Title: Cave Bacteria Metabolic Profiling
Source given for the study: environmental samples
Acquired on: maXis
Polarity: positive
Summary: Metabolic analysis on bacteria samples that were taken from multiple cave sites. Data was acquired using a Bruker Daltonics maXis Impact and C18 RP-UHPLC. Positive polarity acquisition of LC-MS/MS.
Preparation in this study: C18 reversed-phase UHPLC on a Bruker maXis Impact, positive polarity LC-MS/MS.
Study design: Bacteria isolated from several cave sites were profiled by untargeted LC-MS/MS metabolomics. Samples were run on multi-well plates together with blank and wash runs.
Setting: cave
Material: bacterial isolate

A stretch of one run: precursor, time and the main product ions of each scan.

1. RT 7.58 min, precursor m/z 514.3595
115.077 ; intensité 28
176.090 ; intensité 19
219.161 ; intensité 19
255.159 ; intensité 44
273.178 ; intensité 28
297.246 ; intensité 40
313.194 ; intensité 59
314.204 ; intensité 27
331.209 ; intensité 52
371.238 ; intensité 31
389.251 ; intensité 100
447.290 ; intensité 79
503.307 ; intensité 21
505.333 ; intensité 60

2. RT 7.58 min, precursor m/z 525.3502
117.089 ; intensité 4
133.089 ; intensité 4
136.101 ; intensité 3
158.091 ; intensité 4
172.096 ; intensité 4
173.080 ; intensité 3
254.104 ; intensité 3
279.266 ; intensité 3
298.244 ; intensité 3
331.198 ; intensité 3
353.300 ; intensité 3
389.257 ; intensité 3
390.250 ; intensité 3
525.351 ; intensité 100

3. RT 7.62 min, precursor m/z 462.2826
87.041 ; intensité 16
150.130 ; intensité 10
162.126 ; intensité 9
163.116 ; intensité 11
181.123 ; intensité 29
182.128 ; intensité 10
208.134 ; intensité 19
226.145 ; intensité 9
290.137 ; intensité 13
343.220 ; intensité 11
350.159 ; intensité 29
351.166 ; intensité 17
402.260 ; intensité 21
462.281 ; intensité 100

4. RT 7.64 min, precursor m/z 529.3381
94.065 ; intensité 56
99.117 ; intensité 55
135.118 ; intensité 76
141.016 ; intensité 90
159.029 ; intensité 78
172.096 ; intensité 56
279.270 ; intensité 100
353.303 ; intensité 56
354.304 ; intensité 67
526.290 ; intensité 82
526.856 ; intensité 62
527.296 ; intensité 72
527.365 ; intensité 65
529.333 ; intensité 61

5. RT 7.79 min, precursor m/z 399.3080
94.075 ; intensité 3
117.860 ; intensité 3
119.019 ; intensité 4
130.091 ; intensité 3
131.977 ; intensité 4
201.248 ; intensité 3
208.124 ; intensité 3
243.984 ; intensité 3
285.112 ; intensité 3
318.253 ; intensité 3
342.077 ; intensité 3
397.233 ; intensité 11
397.320 ; intensité 4
399.309 ; intensité 100

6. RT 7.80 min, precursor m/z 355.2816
81.070 ; intensité 9
109.102 ; intensité 11
111.066 ; intensité 8
130.096 ; intensité 6
147.082 ; intensité 12
155.103 ; intensité 6
165.091 ; intensité 9
167.054 ; intensité 6
171.060 ; intensité 7
174.990 ; intensité 7
183.108 ; intensité 11
283.207 ; intensité 6
338.180 ; intensité 6
355.282 ; intensité 100

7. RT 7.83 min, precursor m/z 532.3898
81.068 ; intensité 30
87.046 ; intensité 45
99.081 ; intensité 100
108.089 ; intensité 26
115.076 ; intensité 28
117.092 ; intensité 66
137.112 ; intensité 28
157.122 ; intensité 49
172.098 ; intensité 42
175.133 ; intensité 38
254.097 ; intensité 31
449.276 ; intensité 37
474.552 ; intensité 27
532.387 ; intensité 86

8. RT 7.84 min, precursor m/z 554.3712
172.099 ; intensité 2
207.133 ; intensité 2
234.146 ; intensité 3
290.143 ; intensité 2
296.914 ; intensité 2
301.143 ; intensité 2
313.199 ; intensité 2
314.205 ; intensité 2
331.206 ; intensité 2
361.208 ; intensité 2
371.239 ; intensité 2
447.293 ; intensité 7
505.335 ; intensité 4
554.372 ; intensité 100

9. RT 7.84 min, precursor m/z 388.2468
78.922 ; intensité 13
91.059 ; intensité 12
109.103 ; intensité 16
133.091 ; intensité 14
148.114 ; intensité 13
153.091 ; intensité 12
176.108 ; intensité 26
194.112 ; intensité 25
206.033 ; intensité 14
216.101 ; intensité 14
239.035 ; intensité 13
276.120 ; intensité 100
277.125 ; intensité 27
388.248 ; intensité 79

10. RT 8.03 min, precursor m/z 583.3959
88.979 ; intensité 5
106.075 ; intensité 5
254.106 ; intensité 6
276.132 ; intensité 4
301.141 ; intensité 5
313.197 ; intensité 4
381.238 ; intensité 4
389.257 ; intensité 7
397.396 ; intensité 4
479.368 ; intensité 4
505.335 ; intensité 6
526.301 ; intensité 4
581.276 ; intensité 4
583.396 ; intensité 100

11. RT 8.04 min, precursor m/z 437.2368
97.077 ; intensité 7
107.969 ; intensité 6
131.007 ; intensité 7
140.103 ; intensité 6
141.103 ; intensité 8
155.004 ; intensité 6
156.067 ; intensité 8
170.053 ; intensité 6
181.093 ; intensité 8
213.063 ; intensité 7
245.978 ; intensité 7
309.212 ; intensité 6
435.313 ; intensité 10
437.237 ; intensité 100

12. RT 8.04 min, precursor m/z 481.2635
87.043 ; intensité 7
172.097 ; intensité 11
179.103 ; intensité 6
205.158 ; intensité 6
213.074 ; intensité 7
222.156 ; intensité 7
262.029 ; intensité 7
267.128 ; intensité 8
274.129 ; intensité 7
302.199 ; intensité 8
343.226 ; intensité 8
455.730 ; intensité 7
461.323 ; intensité 8
481.263 ; intensité 100

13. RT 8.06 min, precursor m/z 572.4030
117.092 ; intensité 30
175.134 ; intensité 53
183.068 ; intensité 25
255.163 ; intensité 28
313.199 ; intensité 38
371.245 ; intensité 33
389.253 ; intensité 54
447.293 ; intensité 100
448.309 ; intensité 38
503.319 ; intensité 42
505.334 ; intensité 74
563.383 ; intensité 51
569.319 ; intensité 66
570.317 ; intensité 25

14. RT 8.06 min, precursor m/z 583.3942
90.978 ; intensité 2
184.888 ; intensité 2
211.098 ; intensité 2
254.111 ; intensité 2
301.136 ; intensité 2
305.247 ; intensité 3
308.224 ; intensité 2
331.217 ; intensité 3
379.199 ; intensité 2
389.250 ; intensité 3
392.963 ; intensité 2
447.294 ; intensité 3
505.343 ; intensité 3
583.395 ; intensité 100

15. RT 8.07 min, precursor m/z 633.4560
172.107 ; intensité 12
175.093 ; intensité 10
226.954 ; intensité 12
230.049 ; intensité 9
235.075 ; intensité 9
284.192 ; intensité 9
305.243 ; intensité 9
346.790 ; intensité 11
379.811 ; intensité 9
388.249 ; intensité 10
399.027 ; intensité 9
408.164 ; intensité 13
549.256 ; intensité 9
633.458 ; intensité 100

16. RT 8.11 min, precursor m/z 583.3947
117.089 ; intensité 3
133.091 ; intensité 2
172.096 ; intensité 2
271.120 ; intensité 2
371.239 ; intensité 2
389.250 ; intensité 5
390.254 ; intensité 2
447.290 ; intensité 2
505.340 ; intensité 2
506.338 ; intensité 2
567.324 ; intensité 2
575.015 ; intensité 2
581.345 ; intensité 2
583.392 ; intensité 100

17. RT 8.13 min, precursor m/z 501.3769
107.084 ; intensité 3
148.983 ; intensité 3
163.111 ; intensité 2
168.813 ; intensité 3
184.889 ; intensité 3
226.954 ; intensité 2
249.112 ; intensité 3
268.113 ; intensité 3
305.157 ; intensité 4
314.062 ; intensité 2
373.234 ; intensité 3
374.330 ; intensité 2
401.177 ; intensité 2
501.377 ; intensité 100

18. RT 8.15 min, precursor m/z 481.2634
130.085 ; intensité 6
165.127 ; intensité 6
172.093 ; intensité 8
187.022 ; intensité 6
191.142 ; intensité 7
201.028 ; intensité 5
205.130 ; intensité 10
260.124 ; intensité 7
263.066 ; intensité 6
265.156 ; intensité 6
283.171 ; intensité 8
314.911 ; intensité 6
343.227 ; intensité 6
481.263 ; intensité 100

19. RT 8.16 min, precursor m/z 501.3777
101.062 ; intensité 4
124.053 ; intensité 5
127.040 ; intensité 5
165.048 ; intensité 4
177.068 ; intensité 4
253.872 ; intensité 6
378.019 ; intensité 5
390.181 ; intensité 4
400.055 ; intensité 4
422.164 ; intensité 5
435.119 ; intensité 5
437.238 ; intensité 4
476.356 ; intensité 5
501.378 ; intensité 100

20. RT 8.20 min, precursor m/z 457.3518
87.045 ; intensité 9
88.078 ; intensité 8
104.994 ; intensité 8
136.111 ; intensité 7
166.084 ; intensité 8
168.143 ; intensité 8
172.102 ; intensité 8
184.890 ; intensité 8
187.007 ; intensité 8
219.103 ; intensité 9
284.112 ; intensité 7
347.137 ; intensité 7
373.195 ; intensité 8
457.352 ; intensité 100

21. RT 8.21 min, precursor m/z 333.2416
109.100 ; intensité 5
150.091 ; intensité 10
152.111 ; intensité 4
182.117 ; intensité 6
194.081 ; intensité 7
195.090 ; intensité 9
224.128 ; intensité 100
333.242 ; intensité 27

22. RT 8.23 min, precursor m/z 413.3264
87.047 ; intensité 12
90.978 ; intensité 11
135.079 ; intensité 9
144.098 ; intensité 9
152.051 ; intensité 9
186.083 ; intensité 9
212.092 ; intensité 8
285.061 ; intensité 10
327.082 ; intensité 19
328.100 ; intensité 8
343.237 ; intensité 10
369.129 ; intensité 10
410.482 ; intensité 12
413.324 ; intensité 100

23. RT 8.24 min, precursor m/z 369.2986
91.057 ; intensité 23
116.078 ; intensité 25
116.108 ; intensité 22
137.131 ; intensité 24
287.978 ; intensité 25
296.726 ; intensité 23
312.226 ; intensité 24
322.252 ; intensité 23
327.233 ; intensité 24
329.226 ; intensité 31
339.271 ; intensité 29
367.100 ; intensité 32
367.207 ; intensité 25
369.294 ; intensité 100

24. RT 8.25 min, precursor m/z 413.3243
102.068 ; intensité 16
107.082 ; intensité 16
119.087 ; intensité 37
138.127 ; intensité 14
140.068 ; intensité 17
144.065 ; intensité 16
172.122 ; intensité 16
182.095 ; intensité 14
184.888 ; intensité 26
218.867 ; intensité 15
300.005 ; intensité 15
327.081 ; intensité 17
328.091 ; intensité 14
413.327 ; intensité 100

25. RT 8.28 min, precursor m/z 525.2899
80.949 ; intensité 7
97.103 ; intensité 7
163.078 ; intensité 6
177.094 ; intensité 10
179.082 ; intensité 7
185.892 ; intensité 6
238.106 ; intensité 14
248.144 ; intensité 7
267.088 ; intensité 7
357.863 ; intensité 7
507.430 ; intensité 7
523.281 ; intensité 13
523.327 ; intensité 22
525.289 ; intensité 100

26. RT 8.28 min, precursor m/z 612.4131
186.124 ; intensité 3
193.154 ; intensité 3
195.101 ; intensité 3
228.090 ; intensité 5
333.239 ; intensité 3
334.244 ; intensité 3
334.286 ; intensité 3
340.210 ; intensité 4
390.251 ; intensité 3
505.340 ; intensité 3
562.392 ; intensité 3
610.316 ; intensité 3
610.370 ; intensité 4
612.415 ; intensité 100

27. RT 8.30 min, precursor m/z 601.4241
117.092 ; intensité 46
175.134 ; intensité 34
267.124 ; intensité 100
268.125 ; intensité 36
323.186 ; intensité 70
331.211 ; intensité 36
371.246 ; intensité 26
389.251 ; intensité 96
390.258 ; intensité 40
415.177 ; intensité 72
429.280 ; intensité 28
447.294 ; intensité 68
505.335 ; intensité 52
563.385 ; intensité 35

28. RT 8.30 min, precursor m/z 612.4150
117.091 ; intensité 4
156.960 ; intensité 2
313.199 ; intensité 3
333.239 ; intensité 4
371.241 ; intensité 2
386.359 ; intensité 3
389.253 ; intensité 3
447.298 ; intensité 4
503.011 ; intensité 2
505.338 ; intensité 5
506.337 ; intensité 3
524.429 ; intensité 2
563.377 ; intensité 3
612.416 ; intensité 100

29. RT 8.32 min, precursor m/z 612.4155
117.090 ; intensité 2
139.105 ; intensité 2
167.083 ; intensité 2
255.155 ; intensité 1
279.161 ; intensité 2
331.211 ; intensité 2
389.256 ; intensité 3
390.251 ; intensité 2
429.277 ; intensité 2
447.296 ; intensité 3
505.332 ; intensité 2
563.375 ; intensité 2
603.400 ; intensité 2
612.415 ; intensité 100

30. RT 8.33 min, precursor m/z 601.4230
117.091 ; intensité 48
163.115 ; intensité 34
175.133 ; intensité 34
255.159 ; intensité 28
267.126 ; intensité 52
313.199 ; intensité 35
323.187 ; intensité 39
331.211 ; intensité 47
389.251 ; intensité 81
390.254 ; intensité 36
415.176 ; intensité 25
447.296 ; intensité 100
505.337 ; intensité 68
563.375 ; intensité 59
